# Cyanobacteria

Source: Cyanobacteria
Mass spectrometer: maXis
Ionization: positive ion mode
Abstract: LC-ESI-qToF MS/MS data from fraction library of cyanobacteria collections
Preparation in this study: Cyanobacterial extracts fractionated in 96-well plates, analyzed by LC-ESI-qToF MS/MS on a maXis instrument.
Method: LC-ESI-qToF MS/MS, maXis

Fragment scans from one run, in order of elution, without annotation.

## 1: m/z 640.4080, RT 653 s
165.008 <29>
226.954 <100>
252.884 <35>
283.254 <50>
301.175 <37>
311.294 <35>
451.255 <35>
458.294 <37>
471.107 <32>
511.379 <32>
598.502 <37>
622.088 <31>
637.461 <39>
638.456 <37>

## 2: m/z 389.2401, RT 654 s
149.025 <17>
243.997 <21>
252.876 <17>
315.298 <17>
321.297 <19>
323.000 <24>
345.176 <21>
359.205 <50>
360.217 <34>
360.269 <25>
373.220 <21>
374.232 <100>
375.235 <25>
387.198 <21>

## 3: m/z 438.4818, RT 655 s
149.018 <72>
189.016 <58>
227.201 <72>
234.861 <54>
287.115 <70>
300.973 <67>
321.864 <72>
322.875 <67>
351.149 <69>
371.164 <100>
371.268 <72>
380.405 <61>
435.295 <72>
436.310 <88>

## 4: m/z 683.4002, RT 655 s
150.130 <100>
156.080 <69>
158.967 <51>
181.979 <51>
215.089 <52>
226.950 <58>
252.872 <59>
263.081 <43>
269.141 <46>
273.141 <44>
303.155 <53>
316.985 <43>
388.841 <43>
571.769 <46>

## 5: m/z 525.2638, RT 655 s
184.886 <18>
226.967 <20>
240.285 <16>
268.257 <17>
275.175 <24>
321.858 <17>
355.220 <21>
363.067 <17>
439.186 <17>
456.830 <25>
458.286 <16>
522.595 <100>
523.281 <36>
523.595 <86>

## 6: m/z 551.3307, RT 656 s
205.160 <61>
219.105 <68>
226.947 <100>
245.114 <66>
261.133 <58>
276.161 <58>
285.170 <73>
320.787 <68>
381.357 <72>
448.239 <69>
503.406 <59>
505.211 <72>
549.290 <59>
549.325 <68>

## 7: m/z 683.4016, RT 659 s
130.160 <61>
135.010 <78>
217.087 <73>
226.948 <100>
243.125 <65>
245.133 <60>
285.190 <74>
360.033 <68>
362.927 <81>
371.168 <62>
592.254 <62>
592.375 <65>
613.342 <86>
681.560 <78>

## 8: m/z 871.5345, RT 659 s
226.951 <31>
330.173 <13>
362.922 <13>
430.915 <23>
438.505 <28>
439.508 <33>
441.296 <100>
442.299 <16>
455.312 <92>
456.312 <16>
533.256 <20>
593.266 <29>
594.280 <14>
869.571 <13>

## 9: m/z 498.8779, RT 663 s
158.961 <21>
163.003 <7>
226.950 <80>
294.932 <9>
315.156 <8>
321.089 <6>
330.986 <7>
362.929 <13>
455.311 <100>
456.314 <35>
475.411 <7>
495.294 <7>
496.540 <8>
497.246 <15>

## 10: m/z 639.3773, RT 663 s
158.969 <44>
186.095 <46>
191.029 <50>
226.950 <100>
283.267 <85>
293.195 <48>
311.287 <92>
335.191 <45>
424.287 <46>
441.327 <54>
455.314 <45>
463.076 <45>
569.313 <68>
637.405 <62>

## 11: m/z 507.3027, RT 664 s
122.108 <29>
226.953 <30>
270.313 <34>
298.083 <30>
301.183 <34>
304.965 <31>
371.168 <31>
418.260 <30>
421.218 <47>
441.298 <100>
459.225 <30>
505.328 <77>
505.406 <37>
505.654 <31>

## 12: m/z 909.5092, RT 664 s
226.950 <27>
430.910 <14>
555.237 <15>
566.917 <14>
572.234 <14>
581.214 <39>
613.246 <15>
631.252 <100>
632.255 <35>
633.251 <33>
634.879 <14>
702.871 <16>
770.845 <21>
907.708 <17>

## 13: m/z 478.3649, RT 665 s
121.064 <54>
136.094 <56>
184.883 <51>
389.343 <52>
401.381 <53>
431.899 <60>
433.336 <54>
441.297 <100>
442.285 <54>
458.396 <66>
475.151 <52>
475.357 <74>
476.279 <54>
476.394 <81>

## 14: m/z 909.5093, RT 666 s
226.950 <39>
362.926 <25>
430.911 <21>
455.316 <20>
555.231 <19>
581.215 <40>
587.262 <25>
599.222 <19>
613.236 <21>
631.252 <100>
632.252 <42>
634.872 <16>
702.859 <18>
907.529 <15>

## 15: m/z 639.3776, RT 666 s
200.952 <69>
226.950 <100>
256.233 <42>
301.222 <45>
371.160 <38>
374.217 <38>
430.913 <50>
538.295 <52>
539.296 <41>
569.323 <64>
595.367 <52>
596.370 <43>
636.428 <41>
637.375 <54>

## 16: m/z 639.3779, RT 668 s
226.967 <35>
283.262 <46>
284.267 <31>
300.969 <35>
311.293 <42>
315.167 <35>
362.939 <32>
474.938 <35>
538.302 <57>
539.301 <50>
569.308 <47>
595.375 <82>
596.373 <100>
637.375 <34>

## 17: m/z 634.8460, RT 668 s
158.965 <15>
219.061 <13>
226.950 <100>
228.961 <11>
362.926 <67>
363.928 <17>
430.911 <43>
483.265 <16>
498.892 <16>
538.304 <49>
569.318 <18>
595.374 <20>
597.380 <22>
632.427 <17>

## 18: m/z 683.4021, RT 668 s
158.972 <48>
226.952 <56>
245.114 <57>
265.959 <59>
275.156 <68>
297.194 <50>
362.931 <79>
447.892 <52>
544.917 <50>
613.333 <59>
681.404 <98>
681.479 <100>
681.543 <50>
681.595 <47>

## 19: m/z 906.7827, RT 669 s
226.950 <60>
362.928 <28>
533.254 <15>
555.232 <35>
581.214 <35>
582.220 <17>
587.256 <24>
631.250 <100>
632.252 <43>
633.247 <13>
634.871 <15>
770.853 <13>
838.839 <21>
903.555 <30>

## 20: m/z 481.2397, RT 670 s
98.984 <27>
165.052 <17>
166.089 <13>
211.113 <16>
245.121 <12>
254.287 <11>
259.108 <12>
275.173 <12>
312.077 <15>
398.886 <11>
441.296 <100>
442.300 <33>
478.236 <13>
479.245 <24>

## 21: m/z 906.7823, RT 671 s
226.950 <30>
362.926 <23>
430.915 <28>
555.236 <18>
566.884 <13>
631.253 <100>
632.255 <54>
633.256 <14>
634.880 <17>
661.309 <13>
770.852 <21>
903.569 <49>
904.560 <35>
904.735 <15>

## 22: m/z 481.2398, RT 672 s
124.082 <18>
205.069 <17>
206.937 <17>
293.175 <19>
313.214 <17>
314.086 <26>
324.242 <18>
372.166 <17>
389.198 <16>
413.261 <19>
441.298 <100>
442.299 <45>
443.308 <19>
478.288 <16>

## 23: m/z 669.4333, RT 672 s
158.965 <43>
226.949 <100>
261.059 <41>
265.961 <59>
283.261 <46>
311.297 <43>
359.766 <39>
378.925 <41>
430.912 <44>
666.984 <50>
667.213 <43>
667.322 <42>
667.394 <64>
667.506 <48>

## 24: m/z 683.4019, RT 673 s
150.126 <100>
329.103 <47>
358.141 <48>
449.853 <52>
456.838 <47>
514.312 <56>
553.169 <48>
567.386 <53>
582.374 <47>
598.910 <48>
615.357 <47>
636.447 <50>
680.376 <64>
681.449 <70>

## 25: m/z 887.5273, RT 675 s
531.237 <9>
548.240 <11>
549.248 <31>
550.253 <9>
551.257 <6>
559.230 <6>
560.242 <4>
591.258 <34>
592.263 <9>
608.259 <29>
609.270 <100>
610.273 <37>
611.274 <10>

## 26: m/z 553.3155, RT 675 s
209.019 <10>
253.047 <7>
298.366 <6>
352.897 <6>
441.217 <14>
455.343 <6>
482.268 <6>
497.277 <100>
498.279 <45>
499.280 <5>
550.347 <6>
550.626 <14>
551.062 <6>
551.354 <38>

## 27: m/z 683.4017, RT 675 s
148.109 <39>
150.130 <100>
204.087 <36>
243.125 <35>
257.104 <36>
305.150 <36>
322.136 <40>
343.718 <43>
593.098 <41>
638.171 <39>
664.631 <35>
665.657 <36>
680.502 <35>
681.482 <35>

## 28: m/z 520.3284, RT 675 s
111.115 <36>
184.885 <61>
270.308 <35>
301.180 <39>
388.869 <36>
404.929 <35>
441.298 <40>
477.300 <45>
480.270 <41>
503.312 <41>
517.367 <100>
518.331 <54>
518.376 <37>
520.325 <60>

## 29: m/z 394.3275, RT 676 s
134.096 <91>
149.020 <36>
197.201 <25>
226.950 <21>
284.067 <20>
322.252 <100>
322.330 <22>
323.258 <53>
324.267 <23>
326.037 <22>
326.156 <23>
354.185 <21>
355.306 <21>
362.194 <29>

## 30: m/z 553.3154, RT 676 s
127.031 <11>
158.964 <11>
265.975 <11>
307.181 <11>
332.177 <12>
385.150 <12>
420.887 <21>
497.282 <64>
498.282 <17>
550.627 <49>
551.157 <12>
551.355 <100>
551.630 <17>
551.700 <11>

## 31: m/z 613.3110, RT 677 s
221.140 <66>
227.202 <72>
270.976 <100>
272.978 <59>
310.888 <70>
312.300 <64>
417.388 <71>
455.107 <63>
499.168 <60>
599.465 <59>
609.733 <68>
610.578 <86>
610.671 <69>
611.357 <99>

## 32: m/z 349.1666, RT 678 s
113.053 <55>
197.981 <45>
209.081 <57>
210.995 <44>
261.130 <49>
281.264 <41>
313.077 <42>
347.131 <45>
347.183 <60>
347.261 <100>
347.302 <52>

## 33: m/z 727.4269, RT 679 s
122.097 <56>
200.111 <32>
219.104 <35>
226.951 <58>
237.129 <35>
252.875 <35>
259.130 <33>
307.225 <43>
310.894 <40>
357.170 <31>
572.478 <33>
592.809 <43>
685.437 <100>
691.433 <32>

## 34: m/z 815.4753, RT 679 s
121.068 <34>
226.952 <100>
243.957 <33>
261.110 <32>
311.206 <32>
351.206 <32>
367.925 <34>
373.206 <31>
430.910 <46>
453.299 <32>
455.318 <37>
541.278 <35>
679.468 <37>
812.553 <39>

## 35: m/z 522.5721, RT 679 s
147.115 <84>
158.960 <100>
167.177 <82>
203.108 <91>
207.108 <85>
221.142 <87>
240.262 <91>
246.084 <82>
271.230 <93>
284.287 <84>
292.242 <93>
326.352 <95>
456.852 <93>
519.455 <87>

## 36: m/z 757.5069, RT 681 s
226.950 <81>
243.942 <53>
341.012 <49>
342.008 <51>
363.921 <46>
419.205 <48>
421.020 <50>
455.194 <51>
456.975 <50>
542.459 <60>
601.870 <56>
655.531 <46>
754.665 <46>
755.455 <100>

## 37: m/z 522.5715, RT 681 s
158.957 <42>
199.062 <36>
208.109 <41>
252.876 <52>
318.006 <37>
320.871 <35>
327.222 <46>
455.313 <100>
485.792 <39>
519.340 <57>
519.817 <39>
520.574 <37>
520.612 <41>
520.818 <51>

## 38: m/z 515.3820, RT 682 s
158.962 <15>
193.120 <100>
194.122 <13>
226.951 <22>
237.109 <97>
242.923 <12>
243.941 <13>
441.296 <16>
469.327 <11>
472.095 <9>
511.566 <10>
512.324 <13>
513.307 <12>
513.400 <19>

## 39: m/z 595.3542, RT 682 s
158.963 <46>
184.884 <43>
184.914 <44>
226.949 <85>
287.146 <49>
320.862 <79>
359.181 <45>
509.204 <43>
523.290 <47>
525.293 <100>
526.288 <48>
538.594 <44>
592.357 <73>
593.362 <74>

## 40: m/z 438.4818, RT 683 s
109.096 <38>
135.008 <31>
175.037 <33>
186.225 <35>
186.824 <40>
188.104 <45>
253.872 <32>
315.168 <73>
321.247 <42>
339.185 <33>
357.152 <30>
369.140 <35>
371.163 <100>
435.278 <53>

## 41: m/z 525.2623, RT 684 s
109.096 <19>
120.985 <16>
248.898 <16>
252.882 <18>
273.871 <18>
284.298 <20>
327.251 <17>
353.132 <19>
353.248 <16>
455.316 <32>
481.342 <25>
522.595 <78>
523.301 <17>
523.594 <100>

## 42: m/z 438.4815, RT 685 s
135.000 <63>
166.997 <57>
214.261 <67>
271.112 <56>
279.038 <57>
300.955 <58>
368.192 <57>
369.139 <60>
372.164 <100>
390.353 <60>
401.752 <60>
435.350 <60>
436.368 <78>
436.946 <56>

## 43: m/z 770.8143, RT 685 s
150.128 <10>
158.963 <15>
226.951 <100>
332.204 <9>
355.390 <9>
362.921 <12>
430.910 <43>
472.899 <10>
498.903 <32>
566.884 <23>
634.870 <10>
702.871 <10>
704.872 <13>
768.848 <10>

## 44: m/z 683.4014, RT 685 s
161.060 <68>
165.041 <67>
251.116 <70>
258.122 <70>
265.968 <74>
439.199 <81>
465.216 <72>
481.316 <77>
495.260 <71>
520.399 <67>
558.418 <74>
589.362 <70>
681.435 <100>
681.568 <78>

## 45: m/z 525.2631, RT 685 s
122.035 <16>
162.135 <18>
175.050 <18>
184.886 <13>
218.093 <16>
282.335 <13>
299.119 <13>
302.165 <14>
330.838 <13>
492.396 <14>
522.594 <100>
523.322 <19>
523.557 <24>
523.597 <55>

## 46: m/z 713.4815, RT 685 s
158.963 <53>
173.070 <30>
226.952 <80>
243.948 <29>
250.999 <29>
271.080 <30>
306.907 <35>
401.937 <39>
433.182 <29>
437.357 <29>
497.278 <30>
664.455 <30>
711.419 <100>
711.494 <38>

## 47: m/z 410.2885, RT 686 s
126.037 <100>
147.042 <40>
217.106 <50>
264.259 <42>
301.145 <40>
302.286 <35>
336.271 <54>
341.106 <40>
352.286 <40>
366.254 <46>
371.155 <70>
382.280 <50>
407.409 <45>
408.190 <42>

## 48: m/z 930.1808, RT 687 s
226.948 <100>
265.962 <53>
271.161 <49>
341.007 <44>
342.014 <49>
355.072 <58>
356.060 <51>
371.096 <53>
430.094 <49>
441.288 <57>
860.554 <45>
880.539 <40>
927.175 <42>
928.155 <42>

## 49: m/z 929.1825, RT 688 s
223.061 <62>
226.948 <96>
265.963 <79>
281.048 <57>
341.016 <55>
355.069 <100>
357.059 <77>
357.087 <48>
371.103 <72>
374.101 <65>
445.113 <57>
447.112 <58>
503.235 <46>
791.900 <43>

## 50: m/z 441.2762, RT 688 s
99.046 <10>
107.085 <8>
129.993 <9>
167.064 <13>
261.244 <9>
372.160 <8>
394.933 <8>
396.064 <8>
399.250 <12>
438.236 <14>
438.500 <100>
439.251 <8>
439.464 <8>
439.505 <43>

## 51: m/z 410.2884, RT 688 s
126.040 <72>
127.042 <100>
195.126 <56>
198.974 <62>
231.088 <60>
249.158 <60>
258.278 <57>
301.145 <54>
319.241 <60>
343.215 <63>
352.301 <60>
371.163 <66>
372.250 <60>
407.305 <59>

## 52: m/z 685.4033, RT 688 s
90.986 <7>
217.118 <9>
226.951 <9>
255.119 <6>
293.283 <7>
305.152 <6>
329.251 <8>
345.186 <6>
379.264 <8>
597.298 <11>
620.405 <9>
683.428 <100>
683.534 <10>
683.639 <8>

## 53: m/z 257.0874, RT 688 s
168.055 <75>
174.116 <82>
195.101 <100>
214.127 <92>
254.976 <86>
255.111 <88>

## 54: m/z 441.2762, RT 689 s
226.949 <7>
258.944 <8>
270.978 <8>
302.999 <9>
315.117 <9>
338.276 <8>
371.156 <10>
399.223 <8>
438.238 <12>
438.501 <100>
439.244 <10>
439.315 <8>
439.505 <52>
439.757 <9>

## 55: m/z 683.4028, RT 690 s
226.952 <100>
243.938 <77>
248.157 <65>
265.971 <61>
311.298 <67>
352.885 <60>
380.246 <63>
514.235 <62>
613.346 <83>
618.505 <60>
646.484 <63>
661.749 <71>
680.375 <60>
681.539 <83>

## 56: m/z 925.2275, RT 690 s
225.052 <25>
226.949 <25>
281.050 <21>
285.011 <30>
299.059 <41>
341.017 <44>
355.066 <100>
356.066 <38>
359.026 <24>
362.931 <23>
371.099 <68>
429.086 <27>
445.114 <36>
922.000 <37>

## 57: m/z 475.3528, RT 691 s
133.084 <39>
173.149 <35>
192.107 <57>
207.137 <35>
219.140 <43>
221.145 <35>
270.979 <43>
289.257 <43>
294.949 <37>
391.174 <41>
457.364 <100>
473.102 <83>
473.305 <38>
473.353 <83>

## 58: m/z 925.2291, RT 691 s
225.041 <39>
226.950 <40>
281.052 <41>
299.056 <38>
341.019 <67>
355.069 <67>
357.064 <48>
371.097 <100>
372.101 <46>
373.099 <46>
429.085 <70>
445.125 <38>
891.237 <36>
922.006 <45>

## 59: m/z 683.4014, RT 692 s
96.092 <56>
115.116 <48>
209.042 <39>
234.160 <39>
275.189 <40>
297.273 <49>
446.896 <40>
469.335 <52>
613.343 <71>
649.361 <46>
679.104 <48>
679.467 <50>
680.406 <40>
681.449 <100>

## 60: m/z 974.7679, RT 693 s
226.951 <100>
362.928 <35>
430.917 <37>
431.948 <13>
465.220 <12>
498.906 <13>
605.913 <13>
608.253 <15>
634.862 <16>
651.268 <12>
687.592 <12>
702.869 <20>
906.297 <12>
971.618 <15>

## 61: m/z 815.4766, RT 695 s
156.107 <39>
175.955 <41>
226.949 <100>
270.974 <48>
362.922 <54>
430.918 <42>
430.964 <42>
543.939 <42>
566.908 <43>
646.288 <42>
770.878 <47>
813.513 <45>
813.627 <48>
813.665 <83>

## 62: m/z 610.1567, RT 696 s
147.065 <13>
221.083 <16>
239.092 <18>
266.997 <13>
281.050 <26>
282.050 <8>
285.010 <14>
299.059 <21>
355.069 <100>
356.071 <33>
357.068 <24>
371.102 <11>
577.123 <9>
578.126 <10>

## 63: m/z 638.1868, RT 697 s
153.101 <19>
158.971 <24>
159.971 <17>
175.959 <27>
217.162 <18>
226.950 <43>
255.229 <17>
265.959 <27>
310.921 <18>
362.923 <100>
415.237 <18>
430.912 <44>
498.896 <21>
569.312 <28>

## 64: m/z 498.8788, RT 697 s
158.962 <17>
226.949 <100>
231.155 <6>
259.113 <7>
294.940 <12>
362.888 <7>
362.926 <20>
430.159 <7>
455.125 <7>
455.315 <13>
456.321 <9>
456.370 <7>
458.949 <9>
496.474 <7>

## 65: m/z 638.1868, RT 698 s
158.966 <21>
226.951 <75>
227.953 <14>
283.266 <18>
362.925 <100>
401.931 <16>
430.910 <91>
431.916 <16>
498.902 <27>
569.319 <26>
635.109 <32>
635.412 <22>
636.098 <22>
636.654 <20>

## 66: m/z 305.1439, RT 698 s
107.077 <47>
187.057 <35>
212.236 <28>
274.141 <26>
303.101 <100>
303.138 <67>
303.189 <26>

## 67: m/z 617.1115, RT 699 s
147.064 <8>
197.963 <8>
283.054 <9>
356.066 <9>
357.067 <14>
358.070 <13>
359.070 <14>
404.973 <10>
493.040 <9>
585.874 <9>
614.172 <38>
614.337 <18>
614.396 <10>
615.140 <100>

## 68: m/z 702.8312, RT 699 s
158.965 <32>
170.060 <12>
192.015 <12>
226.950 <84>
257.093 <16>
294.938 <15>
362.927 <33>
430.913 <100>
498.893 <41>
501.386 <14>
566.883 <22>
566.993 <12>
698.994 <37>
700.118 <12>

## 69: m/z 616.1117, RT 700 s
149.043 <15>
268.999 <16>
283.046 <32>
288.005 <16>
300.059 <28>
356.069 <26>
357.070 <36>
358.064 <24>
359.069 <15>
402.989 <19>
613.181 <100>
613.340 <20>
614.180 <72>
614.334 <17>

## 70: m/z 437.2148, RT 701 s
149.018 <30>
163.013 <34>
184.888 <50>
226.964 <34>
280.069 <38>
295.222 <34>
310.003 <39>
320.867 <40>
371.160 <50>
374.266 <31>
419.269 <32>
434.288 <100>
435.217 <53>
435.289 <43>

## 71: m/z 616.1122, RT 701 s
223.081 <34>
226.949 <52>
239.097 <38>
355.066 <41>
357.070 <49>
358.066 <30>
359.065 <39>
362.923 <26>
581.112 <27>
612.435 <29>
613.183 <100>
613.338 <69>
614.178 <98>
614.349 <35>

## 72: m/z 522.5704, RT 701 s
158.970 <63>
173.133 <59>
184.892 <100>
205.120 <59>
235.131 <64>
242.247 <63>
270.317 <63>
283.177 <60>
312.087 <58>
348.280 <57>
388.840 <95>
455.295 <76>
456.852 <60>
483.352 <61>

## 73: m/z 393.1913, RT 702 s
122.093 <46>
125.123 <56>
149.018 <54>
158.962 <99>
162.054 <49>
226.951 <51>
229.040 <71>
243.836 <50>
305.160 <49>
316.160 <51>
347.360 <59>
391.196 <100>
391.252 <56>
391.367 <61>

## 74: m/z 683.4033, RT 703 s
147.043 <39>
226.948 <100>
263.979 <40>
276.164 <40>
320.865 <53>
345.158 <38>
436.230 <44>
468.987 <41>
481.168 <50>
524.993 <39>
535.369 <39>
613.843 <39>
616.138 <45>
616.602 <43>

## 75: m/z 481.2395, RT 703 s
128.154 <38>
149.023 <41>
174.942 <41>
175.954 <55>
262.149 <45>
276.167 <42>
293.168 <41>
324.378 <35>
359.203 <37>
434.342 <41>
440.170 <45>
441.296 <100>
478.200 <35>
478.366 <48>

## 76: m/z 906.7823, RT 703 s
135.005 <14>
158.965 <18>
226.951 <100>
294.933 <15>
311.290 <19>
362.929 <20>
441.301 <15>
498.901 <26>
566.893 <15>
627.235 <19>
634.876 <28>
770.849 <19>
903.564 <17>
904.571 <34>

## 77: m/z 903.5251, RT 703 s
226.951 <100>
294.938 <19>
354.221 <13>
362.927 <29>
430.910 <21>
498.899 <14>
548.277 <14>
567.218 <17>
569.222 <12>
627.230 <26>
629.237 <12>
631.251 <14>
634.879 <28>
901.596 <14>

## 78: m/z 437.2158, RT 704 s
129.990 <52>
135.000 <40>
144.100 <48>
185.893 <46>
213.234 <47>
226.946 <38>
251.059 <38>
252.875 <73>
370.157 <36>
371.168 <100>
423.251 <44>
434.288 <56>
435.167 <36>
435.283 <43>

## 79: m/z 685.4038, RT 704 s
195.096 <7>
226.949 <11>
291.124 <7>
297.277 <7>
447.900 <7>
463.488 <7>
483.339 <7>
611.371 <7>
621.476 <9>
625.507 <9>
639.547 <8>
681.458 <9>
683.430 <100>
683.641 <7>

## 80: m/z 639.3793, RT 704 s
155.070 <44>
226.954 <100>
229.082 <50>
265.972 <44>
283.260 <65>
286.324 <47>
287.193 <41>
311.295 <46>
317.142 <45>
551.247 <44>
569.314 <57>
636.404 <53>
637.366 <54>
637.702 <42>

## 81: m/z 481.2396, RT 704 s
150.023 <15>
158.980 <17>
172.103 <14>
178.127 <16>
205.086 <17>
259.085 <14>
277.177 <15>
375.273 <15>
392.837 <15>
441.031 <18>
441.296 <100>
443.292 <14>
459.308 <15>
478.287 <14>

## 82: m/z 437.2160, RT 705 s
125.101 <34>
173.117 <33>
214.185 <33>
232.980 <35>
240.165 <36>
252.877 <76>
321.863 <34>
371.162 <82>
372.161 <36>
389.845 <40>
434.202 <38>
434.286 <100>
435.221 <91>
435.293 <47>

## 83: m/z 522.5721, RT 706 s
135.005 <47>
212.134 <49>
235.134 <100>
236.137 <62>
292.191 <49>
308.285 <59>
338.221 <52>
355.374 <64>
388.221 <54>
388.855 <56>
478.526 <53>
504.303 <56>
506.593 <56>
519.384 <49>

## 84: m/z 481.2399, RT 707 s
141.125 <30>
179.065 <31>
205.081 <67>
207.105 <36>
208.105 <31>
227.141 <43>
228.140 <32>
257.125 <32>
397.222 <33>
413.338 <31>
441.297 <100>
442.295 <37>
443.306 <31>
479.240 <37>

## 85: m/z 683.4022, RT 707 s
172.038 <69>
211.049 <59>
218.202 <59>
226.953 <61>
271.151 <64>
330.212 <75>
343.234 <61>
362.932 <60>
363.237 <66>
377.074 <59>
493.239 <58>
528.673 <69>
601.293 <61>
614.334 <100>

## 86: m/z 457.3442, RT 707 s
129.990 <14>
139.034 <13>
150.127 <14>
158.969 <25>
200.955 <16>
349.190 <14>
391.198 <16>
393.208 <24>
413.274 <14>
414.261 <14>
415.262 <14>
455.181 <15>
455.314 <100>
455.534 <13>

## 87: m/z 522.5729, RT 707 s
194.132 <44>
230.179 <39>
235.129 <100>
241.276 <33>
270.313 <48>
337.866 <36>
388.836 <33>
456.281 <36>
475.506 <36>
485.783 <37>
491.319 <42>
503.307 <36>
507.422 <36>
520.552 <48>

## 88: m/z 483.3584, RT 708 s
205.083 <100>
206.088 <10>
226.951 <9>
227.139 <17>
228.143 <5>
285.029 <5>
397.167 <5>
441.295 <28>
442.299 <6>
443.305 <5>
480.509 <10>
481.260 <61>
481.407 <5>
481.508 <9>

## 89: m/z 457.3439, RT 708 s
184.888 <47>
189.088 <24>
196.039 <33>
216.923 <39>
239.183 <26>
252.904 <24>
259.922 <28>
318.958 <31>
372.200 <25>
387.924 <23>
419.331 <26>
449.296 <26>
455.272 <91>
455.311 <100>

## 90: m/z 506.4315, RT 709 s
126.033 <58>
128.044 <56>
226.960 <61>
231.095 <57>
244.131 <52>
320.863 <87>
371.162 <73>
437.237 <92>
438.240 <52>
441.298 <60>
503.281 <100>
503.368 <63>
504.504 <61>
504.831 <65>

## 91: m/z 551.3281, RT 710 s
151.066 <57>
151.114 <65>
158.969 <60>
209.039 <50>
226.951 <61>
296.333 <74>
311.312 <62>
415.005 <57>
479.268 <55>
481.272 <100>
482.269 <79>
487.422 <50>
507.357 <80>
517.328 <54>
